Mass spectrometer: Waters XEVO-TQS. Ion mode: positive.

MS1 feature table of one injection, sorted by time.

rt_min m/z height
6.64 659.432 3.3e7
6.64 659.560 3.3e7
6.64 319.006 2.5e7
6.64 319.134 2.4e7
6.64 659.881 2.1e7
6.64 659.945 1.9e7
6.64 319.326 1.8e7
6.64 660.137 1.8e7
6.64 364.020 1.6e7
6.64 363.828 1.4e7
6.64 660.201 1.4e7
6.64 363.956 1.3e7
6.64 660.777 1.3e7
6.64 364.276 1.1e7
6.64 660.585 1.1e7
6.64 661.097 1.1e7
6.64 661.033 1.0e7
6.64 660.393 1.0e7
6.64 661.289 8.0e6
6.68 658.024 6.0e7
6.68 659.048 5.6e7
6.68 660.073 1.5e7
6.68 660.329 1.1e7
6.68 660.969 1.0e7
6.68 660.841 1.0e7
6.68 787.795 8.6e6
6.68 278.602 7.4e6
6.71 364.084 1.4e7
6.71 218.665 1.2e7
6.71 612.376 7.3e6
6.71 226.862 6.9e6
6.75 363.892 1.3e7
6.75 364.212 1.3e7
6.75 364.148 1.2e7
6.75 251.900 7.4e6
6.78 251.835 8.7e6
6.78 252.028 7.8e6
6.81 55.552 1.5e7
6.81 363.764 1.4e7
6.81 279.434 1.1e7
